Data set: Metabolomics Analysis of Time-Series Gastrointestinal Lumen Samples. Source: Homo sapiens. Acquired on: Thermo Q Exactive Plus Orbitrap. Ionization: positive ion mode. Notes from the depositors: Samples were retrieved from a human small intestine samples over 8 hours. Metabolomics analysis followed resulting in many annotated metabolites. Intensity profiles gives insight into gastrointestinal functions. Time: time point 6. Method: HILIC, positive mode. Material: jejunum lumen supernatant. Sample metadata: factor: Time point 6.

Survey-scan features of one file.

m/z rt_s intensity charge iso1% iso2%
114.1110 743 2.4e5 - - -
118.0656 744 1.7e6 - - -
101.0793 744 4.7e5 - - -
102.1280 745 1.7e6 - - -
111.0920 745 1.2e6 - - -
115.1233 745 5.7e5 - - -
60.0447 746 1.0e6 - - -
142.0041 746 2.3e5 - - -
122.0967 747 9.6e5 1 12 -
214.0355 747 5.3e5 - - -
74.0941 747 1.8e5 - - -
77.0387 747 2.0e6 1 9 -
117.1389 748 2.0e5 - - -
214.9572 748 1.7e5 - - -
214.0290 748 3.0e5 - - -
115.1233 750 6.1e5 1 7 -
88.1123 750 7.1e5 - - -
142.0041 750 1.8e5 - - -
142.1595 750 1.7e5 - - -
210.1976 750 2.0e5 - - -
60.0447 751 8.4e5 - - -
102.1280 751 1.7e6 - - -
122.0967 751 9.2e5 - - -
144.9826 751 6.4e5 - - -
214.0328 752 7.4e5 - - -
213.2281 752 1.6e5 - - -
95.0494 752 6.2e5 - - -
61.0400 752 3.7e5 - - -
111.0920 754 1.2e6 - - -
79.0214 754 3.3e5 - - -
60.0448 755 9.0e5 - - -
75.1000 755 1.1e6 - - -
83.0606 757 5.1e5 - - -
111.0920 757 1.3e6 - - -
95.0494 757 6.0e5 - - -
141.1390 758 6.0e5 - - -
185.1655 758 2.0e5 - - -
118.0867 759 1.5e6 - - -
214.0643 759 1.6e5 - - -
77.0388 759 1.8e6 - - -
88.1123 759 6.8e5 - - -
145.1704 759 3.5e5 - - -
142.0041 759 1.8e5 - - -
114.0917 760 6.3e5 - - -
214.0298 760 5.1e5 - - -
122.0967 760 9.7e5 - - -
214.1435 761 2.3e5 - - -
111.0920 762 1.4e6 - - -
198.1774 763 1.9e5 - - -
60.0447 763 8.8e5 - - -
118.0865 764 1.7e6 - - -
102.1280 764 1.4e6 - - -
77.0387 765 1.8e6 - - -
105.0450 765 2.1e5 - - -
214.0676 765 2.3e5 - - -
60.0448 767 1.0e6 - - -
88.1123 767 5.9e5 - - -
74.0979 767 3.1e5 - - -
142.0042 767 1.8e5 - - -
60.0447 768 1.0e6 - - -
83.0606 769 5.6e5 - - -
143.1547 769 2.2e5 - - -
90.9769 769 1.9e5 - - -
88.1123 770 5.8e5 - - -
90.0916 770 2.1e6 - - -
134.1180 770 3.0e5 - - -
125.9866 771 3.7e5 - - -
142.0041 771 1.9e5 - - -
214.1126 771 1.6e5 - - -
115.1233 771 5.1e5 - - -
74.1083 771 2.0e5 - - -
60.0448 771 8.4e5 - - -
114.0917 771 5.8e5 1 6 -
83.0606 772 5.1e5 - - -
116.1073 772 6.4e5 - - -
167.1548 772 5.0e5 - - -
118.0866 772 1.8e6 - - -
111.0920 772 1.4e6 - - -
214.0300 772 5.2e5 - - -
169.1705 772 1.9e5 - - -
198.1773 775 1.7e5 - - -
102.1280 776 1.4e6 - - -
111.0920 776 1.3e6 - - -
139.1234 776 1.2e6 - - -
115.1233 776 5.2e5 - - -
88.1123 776 6.7e5 - - -
75.1000 776 9.9e5 - - -
214.1485 776 6.8e5 - - -
214.1128 777 1.6e5 - - -
77.0387 777 1.9e6 1 7 -
116.1073 777 5.4e5 - - -
111.0920 778 1.4e6 - - -
90.0916 778 1.7e6 - - -
214.1442 778 4.0e5 - - -
114.0917 779 5.6e5 1 6 -
198.1774 780 1.9e5 - - -
198.1774 782 1.9e5 - - -
83.0606 782 5.9e5 - - -
142.0042 782 2.0e5 - - -
102.1280 783 1.2e6 - - -
